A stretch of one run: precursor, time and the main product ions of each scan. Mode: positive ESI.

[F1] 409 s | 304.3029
91.0572 52
130.8835 35
136.0662 52
181.8529 52
185.8876 33
186.1265 52
212.2390 61
234.8688 35
234.8932 31
245.1297 40
258.1812 40
271.1318 33
302.1901 39
304.3054 100

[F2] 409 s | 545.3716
96.0890 91
226.9571 62
289.1313 76
327.0997 100
342.7577 64
345.0831 85
347.1492 76
377.9062 69
423.1663 78
444.3341 73
469.4880 84
488.8485 65
499.3691 69
519.3483 75

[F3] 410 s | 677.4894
217.9247 51
247.0281 71
259.1127 49
357.8250 49
372.1595 60
376.1711 62
388.2488 62
409.1551 42
537.3871 100
543.5132 47
568.5358 78
637.5298 47
672.4496 84
675.8035 48

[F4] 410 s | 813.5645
148.0286 26
224.8781 21
295.1014 19
301.0599 27
435.1481 22
447.8949 18
525.4078 18
537.2349 27
537.3911 100
539.3835 31
586.4233 18
809.5540 39
810.5726 26
813.5571 31

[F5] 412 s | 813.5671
107.0863 24
220.9467 27
227.0262 23
250.8656 24
322.1333 21
329.2560 21
420.2279 23
431.3782 27
460.2321 28
537.3900 33
545.3709 27
665.0073 21
770.5482 24
813.5602 100

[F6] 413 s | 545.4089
121.9956 5
158.9632 5
164.9073 6
178.1176 6
252.2358 7
264.1156 6
270.1466 8
328.0584 7
368.4563 7
426.3377 6
433.2698 6
464.7525 6
534.6735 7
545.4018 100

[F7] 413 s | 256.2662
80.0928 66
102.0917 100
131.0454 82
131.1366 75
144.0841 91
155.9612 84
156.8822 75
158.8879 95
168.0738 59
188.1087 70
195.1091 75
196.1140 77
210.0901 66
210.1247 66

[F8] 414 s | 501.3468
123.1194 66
128.9576 100
162.8969 61
173.0409 67
184.8906 72
210.0439 77
272.1655 69
286.1411 58
305.1530 58
317.1661 62
329.2274 53
354.7710 77
379.1537 70
439.3770 73

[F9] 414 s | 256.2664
97.0652 68
102.0921 56
114.0888 55
124.9303 81
130.1243 68
144.1367 100
160.9721 61
171.0997 92
172.1076 62
183.1923 57
195.0980 60
208.1129 79
212.1260 71
214.2154 56

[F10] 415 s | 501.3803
111.1487 7
141.0683 10
227.9812 5
230.0504 5
233.0730 7
254.1329 5
257.2199 5
270.8210 5
305.1610 12
354.2914 8
449.7045 7
477.2314 6
484.5289 6
501.3775 100

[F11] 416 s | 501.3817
142.0628 4
206.8599 6
222.1318 5
255.1077 5
262.7975 4
305.1569 6
321.1341 5
365.0942 4
374.1783 4
396.9049 5
440.4664 5
447.1878 5
459.2423 5
501.3751 100

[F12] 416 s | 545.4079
144.9238 22
162.9070 30
174.1239 29
238.9095 25
305.1454 25
329.2490 31
331.7819 22
367.7573 27
369.0294 38
449.2906 29
487.2925 22
489.2584 22
534.9540 27
545.4025 100

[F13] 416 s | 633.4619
130.9861 89
158.9657 79
162.9019 81
186.0452 100
189.1118 81
311.1302 92
311.1898 81
323.7932 81
341.3262 85
350.8380 85
438.3929 81
536.0732 92
539.8309 83
542.7111 85

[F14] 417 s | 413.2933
97.9357 77
115.1178 100
118.9307 65
149.0183 98
151.9456 92
158.1085 77
188.9284 65
240.2310 100
247.0594 67
274.1521 92
295.1938 96
344.0857 86
369.1592 78
411.2876 88

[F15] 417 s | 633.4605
117.0886 18
162.9094 20
184.8958 17
202.1097 23
215.1453 19
216.8917 16
305.2426 21
403.7981 17
457.2778 22
529.0776 17
560.9727 19
572.2149 16
631.4603 26
633.4520 100

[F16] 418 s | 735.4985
184.8860 73
231.1351 100
246.9593 73
310.8457 61
346.7972 60
347.8358 65
369.3542 73
370.3609 65
374.7519 81
400.1349 77
507.3490 71
677.3721 65
732.5046 71
733.1458 65

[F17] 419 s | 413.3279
121.1024 63
182.1241 68
189.0050 64
198.1285 49
228.1552 53
230.1920 63
257.0249 76
273.1084 68
292.0969 75
301.1497 54
311.7095 100
327.2007 66
369.1464 75
395.2925 68

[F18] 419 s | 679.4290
278.2105 10
327.0782 11
349.1920 12
401.2266 10
415.2568 12
507.7525 12
519.2805 10
537.3823 10
537.4117 10
569.4046 10
621.5945 11
648.4056 10
677.4014 13
679.4225 100

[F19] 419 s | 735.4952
102.0272 69
182.8985 100
184.9175 76
193.0377 93
214.1510 98
219.1693 78
368.3642 75
381.2995 89
434.8160 93
513.3470 98
514.2042 71
585.3923 80
622.4185 71
689.3335 82

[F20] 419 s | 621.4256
168.9427 29
184.8931 25
206.9743 28
221.1272 30
222.9958 25
226.9362 24
291.2607 23
411.1208 29
505.2933 24
537.3871 28
553.2824 24
584.5066 25
619.5419 33
621.4222 100

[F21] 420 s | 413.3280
209.1103 71
217.1030 82
240.0986 68
251.2064 68
285.1991 70
311.2145 68
312.2723 59
328.0980 66
355.1674 82
357.1479 73
380.3560 100
390.8615 70
411.2153 68
411.2678 66

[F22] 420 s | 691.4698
191.1262 100
217.0942 72
247.9457 59
301.8950 60
310.2812 60
326.1901 57
359.3102 60
389.0771 71
445.8043 64
479.1854 65
523.6305 71
547.8935 91
654.5429 59
672.3677 88

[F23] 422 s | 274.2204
149.1131 9
185.1324 10
186.1185 10
190.9116 8
216.1362 8
218.1447 8
229.1451 12
230.1515 24
242.1528 14
243.1602 12
244.1631 23
245.1725 9
258.1839 100
259.1903 65

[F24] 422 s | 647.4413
118.0880 27
128.8604 17
158.9600 18
240.1016 16
268.9440 21
286.9192 19
337.2339 17
340.8299 17
346.8011 15
386.2202 22
417.0842 21
502.1310 16
644.8834 22
647.4383 100

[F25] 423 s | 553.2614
161.0958 17
175.1497 17
241.9619 19
242.8574 17
267.0023 17
315.1418 16
338.9257 18
355.0597 20
369.2437 17
493.4189 16
545.0925 16
550.3701 23
551.3666 16
553.2559 100

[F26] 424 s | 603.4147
133.0627 93
146.9194 93
153.1035 66
279.1079 68
429.2976 66
440.7423 71
470.1401 71
479.1985 68
483.4340 92
529.3437 83
557.3964 100
558.4071 75
560.4313 73
565.3044 68

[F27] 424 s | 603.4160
139.9877 18
143.0086 22
175.0681 14
228.9046 19
255.1873 14
303.1670 18
326.9706 15
333.1720 15
341.0065 14
352.1181 20
477.7879 15
485.8308 16
537.4108 16
603.4092 100

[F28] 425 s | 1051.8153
192.9466 14
246.9971 15
353.0337 14
414.2115 15
433.8127 14
442.7085 16
471.3449 22
476.7357 20
506.9013 19
537.3940 100
537.4708 21
538.3909 48
539.3906 25
656.6478 15

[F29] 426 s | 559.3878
155.0676 79
184.8877 96
203.9133 73
223.1236 69
262.9103 85
330.7855 90
430.9567 81
514.7054 77
516.1921 100
517.3413 71
521.3100 69
534.3372 85
547.2830 90
557.7249 73

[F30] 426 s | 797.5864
250.1789 40
253.2038 37
269.1627 38
301.2154 38
363.8326 44
466.8183 46
537.3883 54
604.3189 44
758.5511 48
794.4960 52
795.5085 62
795.5448 38
795.6067 37
797.5746 100

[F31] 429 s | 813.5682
184.8800 31
187.0513 27
244.9372 30
384.9389 26
403.4831 26
408.8420 26
446.7341 24
509.3740 24
560.6393 29
591.8643 32
662.2553 24
693.8468 24
809.5306 34
813.5593 100

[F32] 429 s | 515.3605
89.0042 25
115.0241 22
143.0123 28
171.0935 31
197.0742 28
224.1628 27
226.2087 21
267.1002 26
267.1620 28
336.8371 25
383.1603 24
458.4244 24
512.4016 25
515.3611 100

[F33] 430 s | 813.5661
238.8362 72
265.9500 54
327.2303 74
358.2703 43
448.7221 49
537.3954 100
538.3976 45
577.7191 47
595.4434 46
605.3434 46
609.8520 82
740.3816 51
798.6865 47
810.5348 50

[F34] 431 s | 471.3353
177.9426 63
264.1614 71
265.1230 100
283.1161 93
310.2117 59
368.3575 73
426.1823 71
429.2654 77
453.8508 57
454.1689 59
454.3301 66
458.4119 61
459.2433 59
469.3687 68

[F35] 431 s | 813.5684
225.2726 64
227.0896 44
232.8908 42
258.8217 48
426.9624 43
452.2025 43
481.3055 51
513.7403 40
537.3927 100
574.5226 46
586.7376 41
727.6443 44
809.0068 43
811.5165 41

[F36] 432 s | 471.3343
149.0210 77
155.0703 79
170.0562 83
186.1323 94
197.0769 77
217.8751 79
227.1256 60
243.1275 69
283.8195 75
296.2005 100
357.4078 71
360.7494 71
423.3064 87
425.3112 96

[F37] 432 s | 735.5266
189.0108 93
199.1696 100
260.9297 87
275.9614 80
286.7981 80
302.1492 83
351.3158 80
358.7712 87
367.1854 78
390.7757 89
400.9841 78
513.1810 100
533.1838 80
651.3495 91

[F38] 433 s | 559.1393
115.0732 26
149.9652 23
167.1463 32
200.8614 37
212.1059 32
227.1136 24
283.2566 23
305.8381 24
311.3097 25
344.0125 28
348.9398 36
503.3233 24
557.3688 27
559.1321 100

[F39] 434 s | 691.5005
123.1129 25
158.9684 32
172.1051 29
318.1419 30
326.1509 33
327.1761 28
346.8016 51
350.9392 27
401.8336 26
436.7032 27
606.4061 26
687.9508 26
688.4426 25
691.4938 100

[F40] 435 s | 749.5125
108.0113 20
117.0954 20
145.9515 15
184.8964 17
262.9466 23
350.8463 19
412.2218 15
432.9642 16
434.3029 17
509.8282 22
511.0648 15
527.4964 22
688.4371 19
749.5112 100

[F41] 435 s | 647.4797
100.9548 81
132.1004 71
211.0031 79
260.8722 73
307.1032 81
309.0456 85
312.8008 75
326.8813 100
362.7448 79
385.8105 73
451.2978 85
454.7758 89
496.8478 75
603.3864 73

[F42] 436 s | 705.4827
133.0836 13
158.9685 13
226.9489 14
371.9648 13
385.1813 14
393.2464 15
425.6812 13
429.8223 14
444.7426 17
466.2821 15
555.3176 14
667.2488 14
702.5563 14
705.4728 100

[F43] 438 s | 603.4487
117.0715 21
128.9531 16
217.0736 16
246.1469 20
302.8412 16
321.1626 15
364.1745 18
378.1505 19
413.2317 20
499.3697 17
518.3878 18
600.9137 22
601.4651 15
603.4449 100

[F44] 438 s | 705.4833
114.0080 26
158.9632 25
209.0268 25
249.8831 28
260.1745 27
411.9339 33
445.2791 29
525.8325 35
529.2428 27
571.4205 26
595.3063 27
687.5114 34
703.4128 28
705.4778 100

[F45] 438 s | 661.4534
134.1116 13
184.8851 12
249.1537 12
259.7156 11
383.1321 22
419.7387 16
439.1954 14
463.2347 11
495.2606 18
496.2718 16
551.3253 17
552.3375 22
659.4556 14
661.4485 100

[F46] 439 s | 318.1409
74.9691 24
105.0724 33
114.0096 73
116.0081 42
133.0893 35
133.1021 27
141.0217 100
143.0193 49
161.0931 44
163.1037 32
164.1082 25
178.1228 27
208.0123 30
250.1852 26

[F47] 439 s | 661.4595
108.0896 39
129.9858 36
327.0783 59
375.2776 34
407.7716 38
416.2757 40
434.1442 36
441.2248 38
495.2612 100
496.2679 36
551.3291 44
603.4338 37
608.3904 38
615.4767 36

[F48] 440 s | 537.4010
111.0775 15
155.1497 21
172.1025 11
183.1682 13
185.0153 15
186.8962 14
191.8674 11
207.0378 12
218.0604 13
254.9016 14
281.9217 11
314.1501 12
381.7902 12
537.3979 100

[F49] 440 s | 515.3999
58.9279 40
98.9925 43
104.9593 33
117.0889 39
142.0014 45
145.0295 43
203.1131 39
239.2370 100
257.2422 82
275.2591 65
308.1642 49
312.1743 36
495.4991 38
513.6548 37

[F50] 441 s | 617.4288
142.1817 39
147.0764 32
153.0373 33
183.0551 32
264.1774 37
276.1534 37
293.3303 31
312.1391 30
347.8365 31
399.1530 49
459.2004 35
491.1850 31
523.3398 37
617.4242 100

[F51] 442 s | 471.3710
103.8956 22
133.9783 20
152.0811 25
184.8909 19
209.8684 21
231.0541 27
250.0589 90
299.1471 19
306.1249 100
307.1342 29
333.1907 18
354.2208 25
362.1851 81
418.2543 18

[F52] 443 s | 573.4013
131.0888 12
142.9516 12
155.0727 15
189.8436 16
321.8767 13
332.8308 15
342.2722 13
364.2128 14
392.8080 16
492.9817 12
529.3395 13
571.3688 13
571.5020 18
573.3964 100

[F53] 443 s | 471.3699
147.1125 25
148.0846 20
167.9991 25
177.1151 20
217.0768 20
224.0912 22
250.0645 100
252.0685 29
282.0920 22
288.2257 20
302.2530 22
306.1306 22
362.1824 38
455.1318 25

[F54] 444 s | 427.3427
73.9336 15
95.0832 22
224.8815 18
225.2637 15
245.1427 23
303.2747 17
305.1979 15
311.3026 17
348.3674 17
359.2502 17
424.3267 14
424.4497 27
425.2209 17
427.3374 100

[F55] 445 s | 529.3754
89.8605 9
151.1104 8
171.0856 8
195.1314 9
215.8761 8
271.1749 8
293.1869 8
443.2993 9
451.3309 11
464.2379 9
483.3642 8
511.3745 8
527.3492 10
529.3710 100

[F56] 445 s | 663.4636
117.0931 28
292.0463 29
307.1088 27
327.0905 52
383.1367 41
439.1974 90
440.1979 27
495.2570 100
525.4998 29
545.3391 26
551.3295 76
552.3278 29
607.3936 36
661.4465 37

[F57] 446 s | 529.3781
136.1222 62
143.0174 100
147.0788 62
161.0252 73
166.0904 69
219.8686 73
281.2002 82
313.1137 82
357.3401 71
414.2321 60
454.2915 62
485.3662 62
488.3217 73
527.4028 95

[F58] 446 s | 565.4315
126.1256 23
145.9825 17
161.0226 20
184.8853 17
226.9516 18
388.2063 17
428.2429 18
521.3835 18
552.2492 17
562.4030 16
563.3738 100
563.4514 18
563.5033 16
565.4257 46

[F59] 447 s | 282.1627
105.0687 29
107.0534 53
110.0958 34
120.0571 52
135.0885 33
160.0743 31
171.1067 31
181.0944 32
182.0921 31
210.1094 29
226.0947 100
227.0992 52
235.1285 34
238.1412 34

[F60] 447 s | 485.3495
128.9102 100
173.0593 69
184.8879 71
239.1528 76
249.7480 89
294.8420 65
306.1617 80
313.2086 76
345.1724 62
355.3261 84
426.7859 56
445.2458 80
471.8334 64
483.3808 75

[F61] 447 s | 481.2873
123.8603 90
132.9896 71
199.0291 77
201.8667 86
208.8054 75
210.1132 85
249.1947 79
250.1350 100
279.7534 90
281.0465 71
296.1216 83
340.9037 75
341.2087 73
380.2009 73

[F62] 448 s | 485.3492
126.0429 83
166.1160 100
176.8634 77
178.9980 71
182.0519 89
202.1213 89
210.0209 69
214.0639 89
221.0387 65
244.1277 83
265.1356 79
297.7713 75
398.3657 67
428.2921 69

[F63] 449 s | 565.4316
158.1012 20
193.0849 19
226.9515 21
282.0250 17
361.2824 23
467.8170 18
524.4964 19
524.5557 28
532.3107 25
533.8502 18
557.8947 18
558.0076 18
563.0401 17
563.3707 100

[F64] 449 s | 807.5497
147.0956 32
202.0901 35
222.8772 31
290.8536 23
302.8241 32
495.2998 22
525.3264 23
553.7935 31
562.7804 22
580.6929 27
582.3920 40
762.4654 23
805.5173 25
807.5452 100

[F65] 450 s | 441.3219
100.9786 12
143.1252 10
180.0539 13
189.0845 11
225.9242 11
284.1849 12
292.1924 10
308.1079 12
315.1630 10
369.2360 14
399.2838 11
416.2694 11
421.1386 11
441.3186 100

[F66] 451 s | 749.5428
111.9854 13
128.9509 15
184.9041 13
212.0911 13
236.1245 13
381.3076 14
386.2365 13
390.9205 17
418.6589 13
475.9407 15
538.3385 13
645.9202 14
723.4621 15
749.5396 100

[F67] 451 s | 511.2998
107.9635 17
114.8511 18
122.0902 24
221.1097 17
225.0992 21
229.1544 17
273.7998 26
275.1163 38
317.1165 20
339.1382 18
371.1738 17
444.9517 21
484.3008 22
511.2958 100

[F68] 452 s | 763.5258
184.8907 54
276.1829 65
323.8041 59
341.3117 58
357.2007 54
418.2519 64
487.3017 64
513.2034 70
612.8925 81
664.3257 62
685.4510 100
693.4898 58
717.5377 54
726.3722 59

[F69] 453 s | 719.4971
163.0318 11
371.2243 13
378.7166 13
474.9131 13
489.0702 14
551.3328 18
552.3246 12
552.3668 13
596.3132 13
656.8989 12
673.4765 11
673.8251 13
717.1229 12
719.4905 100

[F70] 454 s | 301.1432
91.0513 50
91.9366 63
156.1057 50
170.0902 51
176.9670 46
201.1522 68
212.2377 48
212.2456 64
253.0968 51
272.2054 50
277.1699 52
284.1217 50
287.2183 100
299.2057 53

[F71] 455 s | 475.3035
146.8930 9
175.0202 15
251.0456 100
252.0462 14
269.0587 9
289.0919 20
306.7020 10
307.1099 61
308.1078 22
345.1540 10
363.1725 33
364.1819 24
401.2285 27
402.2275 17

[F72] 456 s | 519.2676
75.0242 95
192.1428 80
199.0822 83
251.1339 81
281.2265 90
307.1039 83
349.8582 85
365.1625 85
374.2860 88
419.3838 100
420.9096 78
480.2531 88
481.2681 83
517.3660 95

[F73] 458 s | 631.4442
119.8658 12
158.9604 10
159.0683 12
203.0472 11
225.0332 11
358.7402 10
361.2590 11
377.0593 11
419.1022 10
497.3740 12
585.4208 15
628.9050 13
629.4241 10
631.4402 100

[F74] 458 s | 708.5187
335.0632 44
383.1346 44
439.2018 79
495.2612 77
496.2607 67
551.3264 100
552.3134 54
586.3699 39
598.1837 44
608.3962 46
609.3978 48
624.3959 39
705.4899 47
706.5233 41

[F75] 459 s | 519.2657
134.1623 12
134.9843 9
255.1395 9
363.1534 7
421.2324 7
442.8213 7
450.3585 8
495.0735 9
497.3214 7
498.9338 9
503.2278 7
504.2160 9
516.3550 8
519.2582 100

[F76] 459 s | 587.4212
130.1560 34
213.0980 36
236.1060 40
279.1011 43
282.2187 40
346.9197 32
353.1046 34
445.2202 36
518.9860 33
519.2538 100
521.2602 32
523.5392 35
585.3835 33
585.5052 37

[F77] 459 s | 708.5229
327.0757 51
363.1686 37
383.1375 60
387.0068 34
439.2095 100
439.2499 40
495.2589 82
496.2685 38
497.2969 40
551.3403 79
552.3301 49
569.4999 35
607.3854 75
667.2385 49

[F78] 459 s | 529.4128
163.0671 84
184.8840 100
205.1088 69
235.9684 73
238.1564 90
253.1469 77
291.8896 77
306.2102 71
408.4471 69
430.0525 68
482.3929 71
527.2894 73
527.3351 95
527.8334 89

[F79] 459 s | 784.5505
106.0672 15
122.0960 100
123.0990 27
124.0872 30
293.1219 15
462.8620 14
551.3158 15
607.3892 18
638.4200 15
663.4508 15
685.4470 15
686.4555 28
781.4376 14
782.5508 15

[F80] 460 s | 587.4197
151.0813 14
186.8937 11
241.1272 14
258.1310 17
307.1103 12
451.4205 12
478.3112 11
517.3564 16
519.2629 17
522.2663 13
548.8503 10
585.6206 12
585.8759 16
587.4143 100

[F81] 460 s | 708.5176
158.9661 33
198.0872 34
226.0474 30
265.0357 32
383.1396 41
439.2071 74
495.2620 100
496.2643 49
551.3337 94
552.3226 43
607.3942 35
608.4027 62
706.5125 51
706.7358 37

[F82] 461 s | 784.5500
61.0102 10
107.0716 22
122.0966 100
123.1008 22
124.0868 26
175.0211 12
206.8690 10
315.0825 11
439.2057 13
495.2518 14
496.2763 15
686.4301 15
782.5001 14
783.0206 13

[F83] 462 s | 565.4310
132.9920 17
196.2012 20
227.1653 22
240.0749 18
361.8590 17
369.1987 20
371.2302 18
407.2109 19
446.3694 20
473.3106 26
481.3333 19
558.2447 18
563.3782 100
565.4286 38

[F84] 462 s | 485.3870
125.1330 25
184.8913 23
245.1778 22
276.1541 21
324.1779 21
361.2232 29
449.6976 22
461.8284 29
466.4293 30
467.3840 24
467.5734 38
483.3003 24
483.3659 45
485.3849 100

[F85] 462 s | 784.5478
102.1001 13
122.0965 100
123.0940 36
124.0881 44
124.1090 13
226.9502 20
495.2714 25
496.2671 17
497.2570 14
551.3316 20
607.3860 14
608.3922 19
685.4383 24
782.5430 14

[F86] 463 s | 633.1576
107.9679 19
117.0933 20
118.0861 18
131.0708 21
249.0664 19
267.9990 19
281.0542 21
447.1511 22
457.4453 20
492.3153 18
505.2636 18
564.4589 20
631.4389 38
633.1504 100

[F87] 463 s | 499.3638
154.0115 11
158.9610 10
230.1505 11
230.2139 10
233.8885 11
241.0963 11
268.9186 11
385.1736 12
386.1625 9
407.3588 10
441.2233 17
442.2321 13
485.2529 10
499.3587 100

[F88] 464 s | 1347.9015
289.3389 4
367.2699 5
429.6987 4
471.2681 4
608.6389 4
666.4575 4
681.9144 5
684.2657 4
684.4479 4
685.4333 100
686.4418 71
687.4464 13
688.4274 4
820.2272 4

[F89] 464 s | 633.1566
158.9655 71
177.1254 73
188.1495 100
191.1783 73
211.0024 87
228.7809 79
234.7499 66
241.1295 76
250.1316 73
302.0656 69
303.0731 71
322.8982 84
357.0611 76
363.0318 82

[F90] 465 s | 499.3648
109.1017 12
111.0437 14
119.0806 11
221.7670 13
250.9317 11
288.1745 12
315.0814 13
361.2517 11
367.7532 14
384.2628 12
438.2592 12
453.3525 13
496.3317 12
499.3585 100

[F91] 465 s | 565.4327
109.0705 22
161.1310 22
172.1099 21
184.8796 21
185.8849 22
219.2165 20
252.8681 20
253.8915 30
368.3336 23
420.0932 23
513.2794 22
522.3646 24
563.3699 60
565.4340 100

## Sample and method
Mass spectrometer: maXis
Preparation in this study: Stock compounds (10 mM DMSO) pooled per row into methanol, diluted to 10 µM; Kinetex C18 column, 7 min water-acetonitrile gradient with 0.1% formic acid; Bruker maXis qTOF, positive ESI, data-dependent MS/MS.
Run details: run type: standard; extract: methanol; dose: 10 µM
Project: NIH Pharmacologically Active Library
MassIVE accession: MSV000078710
